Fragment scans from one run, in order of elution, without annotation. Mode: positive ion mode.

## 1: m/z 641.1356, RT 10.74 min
438.2923|100
409.2701|98
447.2949|78
389.2534|73
467.3116|71
380.2486|66
496.3327|59
467.8128|49
351.2283|49
409.7731|47
117.0955|45
438.7915|42
505.3367|40
525.3552|40
496.8346|33
380.7511|31
563.3786|30
621.4187|30
175.1372|30
313.2009|30
371.2424|29
331.2127|28
429.2850|23
186.1276|22
554.3762|20
468.3165|20
342.2250|19
390.2542|19
525.8561|18
157.1071|18
233.1782|17
322.2092|16
439.2939|16
503.3197|15
157.1252|15
466.3067|15

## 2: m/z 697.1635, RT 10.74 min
677.4594|100
175.1361|88
648.4404|72
117.0948|72
679.4547|69
438.2901|65
482.3190|65
424.2740|62
389.2513|57
419.2639|55
453.2959|55
505.3347|55
621.4243|54
648.7771|53
694.4760|51
563.3766|50
677.7976|50
511.3378|47
678.4421|47
157.1095|46
651.4305|46
678.7029|46
477.3000|45
157.1257|44
87.0497|43

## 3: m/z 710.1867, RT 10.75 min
706.8118|100
707.1442|81
706.4769|50
679.4617|49
707.4789|44
447.2962|43
504.3311|40
446.2885|36
563.3741|36
389.2516|34
388.2455|33
533.3488|32
438.2902|31
621.4199|30
175.1368|30
475.3061|30
695.4550|29
505.3366|29
117.0947|29
446.7915|29
467.8131|27
707.8214|26
417.2643|26
525.3530|25
562.3678|25
467.3079|25

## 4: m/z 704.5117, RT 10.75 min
648.4432|100
648.1084|71
504.3298|57
388.2459|52
117.0949|51
648.7832|48
417.2661|47
447.2924|46
475.3074|42
446.2875|40
409.2721|39
467.3104|37
438.2907|36
505.3378|31
533.3519|31
157.1253|31
395.2556|31
702.4728|29
389.2512|28
525.3542|28
405.2467|27
562.3710|26
563.3766|25
496.3302|25
682.4642|25
380.2515|24
702.1327|23
359.2254|22
453.2964|22
133.0906|22
700.9600|22
446.7896|22
351.2286|21
438.7899|20
679.4610|19
482.3134|19

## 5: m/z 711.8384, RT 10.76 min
710.2350|100
505.3387|86
446.2875|83
709.9839|77
563.3777|67
447.2956|63
504.3317|63
117.0946|62
621.4188|60
475.3076|59
389.2517|56
496.3335|55
562.3712|54
679.4620|53

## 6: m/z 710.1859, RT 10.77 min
706.8086|100
707.1462|86
706.4740|64
707.4848|53
447.2970|45
446.2899|43
496.3325|35
504.3308|35
389.2514|34
505.3366|33
695.4572|33
679.4637|32
438.2921|32
117.0972|32
417.2660|29
467.3142|29
475.3109|28
563.3809|28
533.3539|25
409.2734|25
707.8160|25
475.8109|25
621.4175|25
504.8360|25
525.3533|24
438.7957|23

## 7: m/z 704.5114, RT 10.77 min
648.1119|100
648.4454|91
648.7794|76
438.2919|66
380.2495|61
504.3293|60
417.2723|60
446.2906|59
447.2941|55
505.3427|51
388.2468|49
409.2713|49
467.3105|49
682.1349|45
389.2545|45
117.0964|43
446.7915|41
496.3355|40
475.3091|39
682.4677|36
702.4645|36
679.4612|36
563.3790|35
649.1165|34
359.2274|33
405.2462|33
702.1365|33
695.4577|32
463.2970|31
511.3413|29
533.8558|28
351.2323|27
525.3552|26
475.8125|25
554.3726|25
133.0913|24

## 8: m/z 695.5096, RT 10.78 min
692.4727|100
692.1356|63
692.8069|52
679.4583|48
648.4459|48
482.3204|40
313.2021|40
648.1100|40
395.2523|38
511.3393|37
424.2748|36
477.3047|34
389.2531|34
467.3118|34
447.2971|33
438.2903|33
621.4174|32
117.0946|32
505.3400|32
409.2679|32
693.4677|31
366.2320|31
419.2650|30
593.3832|28
693.1401|28
453.2989|28
108.0908|27
380.2477|27

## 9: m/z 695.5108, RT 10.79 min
692.4716|100
447.2922|76
505.3352|64
679.4637|64
438.2918|60
117.0958|58
389.2500|56
692.1365|55
648.4418|53
482.3142|52
453.2956|51
424.2723|49
419.2632|48
496.3344|48
692.8035|48
693.1405|47
648.1097|45
409.2657|45
563.3748|45
175.1371|45
651.4326|45
467.3088|44
395.2520|44
380.2472|44
477.3021|43
648.7826|42

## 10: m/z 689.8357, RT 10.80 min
482.3156|100
409.2672|88
395.2543|83
424.2720|75
453.2956|69
380.2486|67
648.4435|63
389.2515|62
467.3111|59
447.2966|58
511.3354|49
525.3488|49
438.2912|48
540.3580|47
366.2332|47
496.3312|45
477.3073|44
453.7989|43
117.0944|42
467.8110|41
419.2606|41
351.2301|41
648.1114|39
505.3360|38
424.7764|38
482.8165|37
371.2466|36
431.2810|32
438.7957|32
409.7733|31
688.2259|31
361.2202|30
621.4191|30
175.1351|30
313.1990|29
687.4567|29

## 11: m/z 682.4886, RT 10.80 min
678.9499|100
663.1174|87
679.4583|83
680.4679|81
680.7205|74
680.9681|71
679.2031|65
662.7820|62
505.3369|41
175.1366|40
663.4613|40
389.2543|36
447.2914|28
489.3217|27
438.2909|25
621.4208|24
467.3067|24
667.6910|23
313.2038|22
409.2698|19
186.1260|19
607.4059|19
667.4407|18
678.6933|17
117.0931|17
115.0795|17
433.2786|17
132.1052|17
380.2456|16

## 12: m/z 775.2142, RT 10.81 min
697.1398|100
760.5193|100
438.2908|90
467.3117|88
696.8077|76
554.3802|73
380.2448|71
648.4461|70
496.3276|68
438.7927|65
409.2670|61
697.4796|60
760.1880|59
525.3515|58
505.3344|58
711.4755|57
447.2939|56
467.8116|56
425.2627|53
711.8252|52
117.0948|51
496.8281|48
679.4604|46
712.1487|41
460.2972|40
665.4448|40
583.3929|39
99.0857|38
771.5267|37
424.2740|37
698.1452|37
389.2534|36
512.3257|36
648.1066|35

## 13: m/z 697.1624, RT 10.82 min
453.2989|100
447.2963|95
505.3323|87
621.4187|85
409.2694|84
482.3183|83
424.2765|80
679.4634|80
438.2886|79
511.3369|71
467.3118|71
563.3807|69
419.2689|68

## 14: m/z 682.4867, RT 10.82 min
679.4645|100
678.9525|88
680.9699|83
680.7214|75
680.4669|66
117.0950|57
662.7909|50
679.2036|43
563.3746|42
663.4557|39
663.1211|38
505.3384|36
389.2540|35
447.2942|35
433.2767|34
438.2892|33
175.1372|30
621.4171|28
491.3204|27
431.2840|26
108.0895|25
489.3218|25
467.8121|25
402.2638|24
380.2516|24
607.4065|24
132.1053|24
460.3080|23
438.7937|23

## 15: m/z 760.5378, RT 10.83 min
758.5142|100
697.1447|97
697.4866|87
758.2610|70
757.5115|69
389.2542|64
696.8101|64
712.1585|63
711.8229|63
741.1709|62
157.1268|61
711.4849|61
759.0045|59
758.0228|59
438.2887|58
447.2967|54
745.8435|52
417.2664|51
432.2735|51
648.4468|50
511.8478|47
99.0848|45
490.3149|42
461.2959|41
419.2611|41
87.0495|40
197.1201|40
757.7658|38
726.4910|37
562.3599|36
467.3143|36
424.2705|35
511.3345|35
562.8740|35

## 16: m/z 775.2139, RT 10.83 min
438.2941|100
696.8059|96
760.5162|89
697.1433|80
496.3342|74
467.3110|59
175.1358|58
563.3831|58
554.3703|56
711.8182|54
447.2909|53
186.1289|53
697.4803|49
525.3531|47
760.1865|46
769.4950|46
711.4822|45
438.8003|43
389.2538|42
505.3413|41
467.8167|40
760.8528|40
745.5049|37
483.3044|37
99.0851|37
380.2480|36
425.2637|35
497.3268|33
679.4609|33
569.3703|32
745.8491|32
648.1141|32
117.0984|31

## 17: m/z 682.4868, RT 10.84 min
679.4625|100
678.9525|80
680.4662|78
680.7215|62
680.9725|57
679.2074|56
447.2943|53
460.3053|47
505.3378|43
389.2529|42
409.2752|42
117.0962|41
402.2605|40
496.3336|40
431.2852|38
438.2908|38
621.4254|37
665.4477|36
467.3105|35
433.2816|31
563.3801|31
99.0846|31
489.3210|31
375.2422|30
549.3668|29
607.4067|27
186.1280|27
108.0920|27
115.0796|26
489.8287|25

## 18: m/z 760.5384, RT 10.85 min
758.5203|100
758.2647|86
679.4604|82
757.7625|81
696.8134|79
745.8412|78
490.3098|76
461.2941|75
496.3339|71
548.3607|64
549.3630|64
711.8226|63
697.1476|62
490.8205|60
682.4802|60
757.9958|58
117.0943|57
757.5205|57
409.2688|56
403.2498|55
175.1376|55
447.2923|55
682.1363|54
697.4810|52
432.2711|51
432.7768|51
151.0895|51
446.2928|49
577.3751|48

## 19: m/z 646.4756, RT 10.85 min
447.2956|100
438.2918|96
505.3369|91
389.2510|81
621.4257|77
563.3766|73
380.2491|67
496.3349|67
117.0955|59
409.2705|58
467.3136|55
186.1282|54
467.8127|48
643.4373|46
409.7753|42
438.7944|40
622.4197|40
351.2264|37
506.3404|37
487.3286|35
313.2019|35
331.2132|35

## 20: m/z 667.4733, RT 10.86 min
648.4443|100
648.1136|93
648.7786|59
664.1230|28
663.7908|19
117.0950|18
649.1164|17
621.4193|16
447.2937|14
467.3178|12
649.4543|12
371.2467|12
664.4604|11
438.2948|10
563.3864|10
389.2478|10
496.3272|10
409.2716|9
380.2479|9
115.0799|9

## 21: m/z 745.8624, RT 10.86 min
726.4974|100
697.1431|93
682.1352|64
424.2749|64
117.0970|57
696.8067|56
504.3224|50
697.4801|49
439.2857|49
726.1607|48
526.3459|48
497.3270|47
87.0485|46
742.8433|45
447.2891|44
468.3042|44
682.7985|41
682.4646|40
737.5104|40
681.4374|39
743.5085|34
697.8108|33
726.8383|33
621.4188|32
505.3309|32
391.2362|31

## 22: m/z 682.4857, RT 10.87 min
680.4655|100
679.4600|91
680.7170|72
447.2956|71
518.3427|68
678.9518|66
389.2524|62
680.9698|61
402.2607|60
431.2797|56
505.3353|55
491.3193|52
489.3195|52
460.3033|52
175.1355|51
409.2693|48
117.0949|48
438.2915|48
665.4472|47
621.4158|45
380.2465|44

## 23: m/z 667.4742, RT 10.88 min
648.1093|100
648.4486|89
648.7775|47
447.2947|40
496.3284|34
467.3100|34
505.3339|32
389.2556|28
117.0945|27
649.1147|27
175.1351|26
409.2707|25
621.4185|25
563.3746|24
409.7701|21
664.1360|20
438.2899|19
467.8088|19
371.2376|18
554.3758|18
663.7906|17
387.2394|17
664.4434|16

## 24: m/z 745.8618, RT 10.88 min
697.1442|100
497.3195|70
696.8055|66
468.3024|62
446.2869|61
621.4166|53
175.1366|51
447.2974|47
726.4930|45
679.4559|42
157.1279|41
697.4722|41
431.2836|39
682.7948|39
117.0947|39
563.3757|38
438.2879|38
697.8043|36
505.3377|34
682.1342|33
526.3464|33
496.3278|33
525.3575|33
540.8582|32
438.7909|32
439.2780|30
233.1796|30

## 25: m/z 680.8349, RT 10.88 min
677.7108|100
677.9591|75
677.4589|61
678.2098|46
678.4564|36
678.6997|21
678.9502|17
447.2927|14
677.7896|14
678.1248|14
489.3243|12
409.2693|12
621.4177|11
460.3004|11
679.1995|11
389.2518|10
433.2803|10
563.3708|10
467.3094|10
402.2643|10
117.0946|10
491.3154|10
665.4471|9
375.2351|9
431.2802|9
505.3347|8
380.2479|8
496.3293|7

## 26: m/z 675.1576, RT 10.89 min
409.2665|100
438.2878|86
402.2617|84
489.3226|78
518.3440|78
460.3046|77
380.2458|73
431.2821|68
447.2935|67
373.2424|67
467.3063|64
433.2762|61
117.0944|56
175.1382|56
389.2520|53
375.2366|50
489.8246|49
496.3318|49
431.7845|45
460.8002|42
491.3164|39
525.3532|37
547.3640|35
649.1050|35
438.7921|34
313.2025|34
409.7707|34
186.1275|32
467.8079|32
402.7660|32
351.2266|32
563.3746|29
665.4447|29
373.7427|29
344.2207|28
576.3858|27

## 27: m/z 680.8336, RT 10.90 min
677.7094|100
677.9605|85
677.4578|61
678.2111|55
678.4572|31
447.2942|19
678.7014|17
433.2788|17
431.2841|16
678.9535|15
563.3752|14
677.7960|14
117.0957|14
460.3039|13
678.1387|13
373.2404|13
505.3337|13
389.2524|12
489.3245|12
518.3464|12
621.4178|11
607.4070|11
496.3336|11
438.2896|11
665.4480|11
402.2633|10
409.2685|10

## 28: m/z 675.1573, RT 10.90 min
431.2836|100
402.2637|99
438.2916|96
489.3262|76
460.3021|75
117.0944|72
409.2704|67
447.2953|64
380.2497|64
518.3439|60
505.3351|56
433.2796|55
467.3131|55
373.2408|52
491.3231|50
175.1365|47
389.2531|43
496.3325|43
375.2368|42
518.8530|41
431.7842|39
525.3513|39
547.3593|34
489.8259|34
351.2268|33
402.7616|32
525.8557|32
460.8010|31
673.4620|31
313.2026|30
157.1078|29
467.8105|29
409.7685|29
466.3063|29
438.7908|28
81.0357|28

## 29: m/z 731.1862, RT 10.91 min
682.1301|100
682.8121|86
728.5027|82
711.8170|67
117.0953|58
682.4673|55
683.1379|54
711.4818|52
475.3102|49
504.3302|48
728.7568|47
447.2971|42
728.2472|38
728.1677|38
366.2317|38
667.7961|38
505.3352|37
679.4645|36
460.3063|36
446.2855|35
99.0851|33
709.4745|32
175.1368|31
715.4725|31
728.9955|31
482.8152|30
115.0803|29
166.1327|29
433.2812|28
438.2909|28

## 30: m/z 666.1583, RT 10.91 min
663.1175|100
663.4531|70
662.7887|61
621.4238|41
389.2507|40
662.7028|37
505.3355|35
467.3116|35
447.2950|34
563.3757|33
662.9561|32
409.2673|28
438.2882|28
380.2499|25
663.7875|24
496.3301|21
467.8139|19
648.1121|18
622.4224|18
175.1370|17
663.2025|16
117.0954|16
438.7891|16
525.3505|15
371.2441|15
429.2881|15

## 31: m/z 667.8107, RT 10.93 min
447.2932|100
505.3379|88
467.3116|83
438.2886|79
389.2517|78
117.0950|76
621.4216|72
563.3790|71
409.2704|71
496.3325|67
380.2480|58
525.3524|58
371.2393|43
496.8354|43
648.4422|42
648.1113|40
409.7712|40

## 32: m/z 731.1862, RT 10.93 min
682.1300|100
682.4711|90
728.4995|85
389.2530|67
446.2880|62
117.0940|61
727.5059|61
667.4485|60
504.3319|60
562.3744|59
380.2451|58
711.4899|58
438.2845|57
405.2442|57
467.3090|55
533.3485|55
679.4616|54
417.2691|53
447.2944|51
463.2893|50
728.2427|50
682.7957|49
99.0848|49
475.3090|47
504.8258|46
563.3760|46
433.2750|46
712.1465|45
460.3013|45
695.4609|45
115.0790|45
505.3342|43

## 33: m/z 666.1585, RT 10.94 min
663.1180|100
505.3355|90
447.2945|87
621.4186|81
409.2700|77
467.3090|75
563.3815|73
389.2556|72
662.7859|72
438.2890|63
663.4532|63
496.3284|59
380.2493|54
662.7030|48
438.7924|46
175.1376|46
117.0961|45
525.3516|44
409.7708|41
662.9524|39
554.3754|37
467.8144|36
313.2031|32
371.2435|31
351.2265|29
157.1057|29

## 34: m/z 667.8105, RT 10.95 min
447.2935|100
438.2896|87
389.2524|76
563.3756|73
621.4191|72
409.2689|71
505.3366|66
467.3117|63
117.0951|58
496.3325|57
380.2478|52

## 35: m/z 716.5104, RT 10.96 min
714.4810|100
714.2336|99
713.9811|69
714.7340|68
714.9775|58
667.7858|51
668.1205|38
667.4484|38
696.8052|32
697.1356|26
117.0947|22
132.1071|20
697.4731|19
668.4659|18
679.4640|15
438.2836|14
395.2499|14
621.4224|14
424.2742|14
453.2980|14
467.3143|14
447.2929|13
714.1653|13
157.1289|13
682.4628|13
713.4897|13
175.1361|13
380.2466|12
697.8074|12

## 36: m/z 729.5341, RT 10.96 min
726.4897|100
726.1584|85
726.8199|61
505.3337|54
447.2891|44
446.2871|43
725.8177|42
117.0942|42
417.2634|38
682.8078|37
682.1268|36
682.4619|36
667.7857|35
727.1567|35
467.3114|34
667.4547|32
695.4593|31
409.2671|30
438.2901|30
725.7413|29
533.3456|28
388.2463|28
621.4163|27
504.8282|27
475.3066|27
175.1362|26
727.5107|25
709.4687|25
389.2557|25
562.3680|25

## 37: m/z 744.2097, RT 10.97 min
740.8314|100
740.4945|83
667.7877|75
741.5040|61
741.1628|53
467.3069|44
410.2577|39
409.2644|36
439.2788|35
447.2931|34
679.4568|34
667.4570|33
497.3209|33
468.3015|30
682.1340|30
496.8358|30
740.9975|29
117.0942|29
725.2391|28
438.2840|27
526.3470|25
737.4998|25
555.3568|24
381.2337|23
409.7706|23
682.4643|23
157.1066|22
438.7855|22
505.3419|22
391.2310|22
740.7454|22

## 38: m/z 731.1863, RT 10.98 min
438.2912|100
417.2664|97
667.4541|95
388.2465|95
533.3472|92
447.2961|90
621.4167|89
504.3278|83
475.3081|82
505.3364|78
446.2873|75
667.7914|71
716.1599|68
463.2881|66
682.4636|65

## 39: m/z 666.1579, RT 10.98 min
467.3102|100
505.3336|100
447.2934|99
621.4188|96
438.2901|94
409.2700|87
389.2517|77
563.3778|73
525.3513|58
496.3316|57
117.0948|54
438.7934|50
467.8087|47
380.2478|47
409.7685|43
175.1351|42
663.4517|41
351.2277|40
313.2018|38
663.1139|36
186.1273|34
662.9514|33
429.2827|33
331.2092|31
622.4243|30
554.3782|30

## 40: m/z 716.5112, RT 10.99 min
714.4829|100
714.2372|93
713.9838|63
714.7357|57
667.7906|54
668.1284|51
667.4594|42
714.9799|39
453.2962|26
438.2883|25
117.0966|23
696.8118|22
409.2630|22
505.3372|20
511.3373|20
679.4588|19
709.4729|19
395.2535|18
389.2553|18
482.3223|17
467.3091|17
713.4857|16
621.4188|16
668.4712|15
697.4778|15
380.2487|15
540.3573|15
447.2915|15
477.3047|14
233.1794|14

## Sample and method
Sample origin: Mus musculus
Acquired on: impact
Material: feces
Method: LC-MS C18 positive ESI, maXis Impact
Health: Chagas disease (infected)
Treatment: Trypanosoma cruzi infection (CL+Luc)
Infection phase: pre
Latitude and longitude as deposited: 32.84 N, 117.26 W
Extract: 50% methanol
Time: day 0 post-infection
Repository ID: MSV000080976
